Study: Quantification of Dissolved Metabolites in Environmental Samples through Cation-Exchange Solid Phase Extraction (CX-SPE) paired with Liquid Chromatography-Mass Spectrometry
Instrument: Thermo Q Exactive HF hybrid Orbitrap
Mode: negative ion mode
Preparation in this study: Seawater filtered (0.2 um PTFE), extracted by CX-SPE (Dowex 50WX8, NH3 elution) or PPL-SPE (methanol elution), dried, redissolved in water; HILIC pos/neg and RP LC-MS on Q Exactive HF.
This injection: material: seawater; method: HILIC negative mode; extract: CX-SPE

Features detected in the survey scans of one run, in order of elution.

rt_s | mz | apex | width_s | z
567 | 165.078 | 2.7e5 | 4 | -
567 | 228.089 | 2.7e5 | 5 | -
567 | 120.019 | 2.6e5 | 6 | -
567 | 348.870 | 2.6e5 | 4 | -
567 | 111.019 | 2.6e5 | 4 | -
567 | 139.050 | 2.6e5 | 4 | -
567 | 155.036 | 2.5e5 | 7 | -
567 | 161.083 | 2.5e5 | 5 | -
567 | 158.035 | 2.5e5 | 7 | -
567 | 210.079 | 2.4e5 | 4 | -
567 | 138.030 | 2.4e5 | 4 | -
567 | 249.970 | 2.4e5 | 4 | -
567 | 110.071 | 2.4e5 | 4 | -
567 | 188.057 | 2.4e5 | 7 | -
567 | 193.073 | 2.3e5 | 5 | -
567 | 159.030 | 2.3e5 | 4 | -
567 | 96.008 | 2.3e5 | 4 | -
567 | 183.067 | 2.2e5 | 4 | -
567 | 93.019 | 2.2e5 | 4 | -
567 | 205.073 | 2.2e5 | 6 | -
567 | 200.058 | 2.2e5 | 6 | -
567 | 160.062 | 2.2e5 | 4 | -
567 | 204.089 | 2.2e5 | 6 | -
567 | 156.056 | 2.2e5 | 4 | -
567 | 162.030 | 2.1e5 | 7 | -
567 | 203.093 | 2.1e5 | 5 | -
567 | 96.056 | 2.0e5 | 5 | -
567 | 230.105 | 2.0e5 | 4 | -
567 | 113.035 | 1.9e5 | 4 | -
567 | 110.024 | 1.9e5 | 4 | -
567 | 169.052 | 1.9e5 | 4 | -
567 | 151.051 | 1.9e5 | 5 | -
567 | 99.019 | 1.8e5 | 15 | -
567 | 199.062 | 1.8e5 | 5 | -
567 | 243.100 | 1.8e5 | 4 | -
567 | 140.046 | 1.8e5 | 4 | -
567 | 239.105 | 1.8e5 | 4 | -
567 | 188.094 | 1.8e5 | 5 | -
567 | 147.030 | 1.7e5 | 5 | -
567 | 185.046 | 1.7e5 | 5 | -
567 | 135.030 | 1.7e5 | 4 | -
567 | 115.029 | 1.7e5 | 9 | -
567 | 199.073 | 1.7e5 | 8 | -
567 | 80.916 | 1.6e5 | 6 | -
567 | 224.094 | 1.6e5 | 4 | -
567 | 293.176 | 1.6e5 | 7 | -
567 | 182.047 | 1.6e5 | 5 | -
567 | 176.057 | 1.6e5 | 4 | -
567 | 127.050 | 1.5e5 | 4 | -
567 | 237.090 | 1.5e5 | 7 | -
567 | 176.082 | 1.5e5 | 7 | -
567 | 235.122 | 1.5e5 | 4 | -
567 | 112.039 | 1.5e5 | 7 | -
567 | 165.041 | 1.5e5 | 4 | -
567 | 211.074 | 1.5e5 | 5 | -
567 | 119.060 | 1.5e5 | 8 | -
567 | 114.019 | 1.4e5 | 6 | -
567 | 164.082 | 1.4e5 | 7 | -
567 | 162.078 | 1.4e5 | 7 | -
567 | 126.030 | 1.4e5 | 6 | -
567 | 180.077 | 1.4e5 | 6 | -
567 | 184.007 | 1.3e5 | 4 | -
567 | 154.061 | 1.3e5 | 4 | -
567 | 215.093 | 1.3e5 | 4 | -
567 | 137.046 | 1.3e5 | 6 | -
567 | 112.998 | 1.3e5 | 5 | -
567 | 128.034 | 1.3e5 | 5 | -
567 | 230.068 | 1.2e5 | 4 | -
567 | 126.904 | 1.2e5 | 4 | -
567 | 100.003 | 1.2e5 | 4 | -
567 | 136.862 | 1.2e5 | 4 | -
567 | 117.045 | 1.1e5 | 6 | -
567 | 189.041 | 1.1e5 | 5 | -
567 | 231.089 | 1.1e5 | 7 | -
567 | 207.088 | 1.1e5 | 6 | -
567 | 226.109 | 1.1e5 | 7 | -
567 | 242.105 | 1.1e5 | 4 | -
567 | 94.040 | 1.1e5 | 6 | -
567 | 228.070 | 1.1e5 | 5 | -
567 | 218.105 | 1.0e5 | 7 | -
567 | 95.060 | 1.0e5 | 4 | -
567 | 215.057 | 9.9e4 | 6 | -
567 | 215.068 | 9.7e4 | 10 | -
567 | 229.073 | 9.4e4 | 7 | -
567 | 139.014 | 9.4e4 | 5 | -
567 | 207.051 | 8.7e4 | 5 | -
567 | 206.068 | 8.0e4 | 8 | -
567 | 104.024 | 8.0e4 | 9 | -
567 | 99.055 | 7.7e4 | 12 | -
567 | 109.051 | 7.5e4 | 6 | -
567 | 169.061 | 6.6e4 | 5 | -
568 | 72.992 | 2.7e5 | 4 | -
568 | 84.019 | 1.1e5 | 8 | -
568 | 88.987 | 9.5e4 | 3 | -
568 | 112.014 | 8.9e4 | 7 | -
568 | 94.004 | 7.9e4 | 6 | -
568 | 98.035 | 7.7e4 | 12 | -
568 | 141.066 | 5.5e4 | 10 | -
569 | 99.044 | 6.8e4 | 13 | -
570 | 143.034 | 1.9e5 | 15 | -
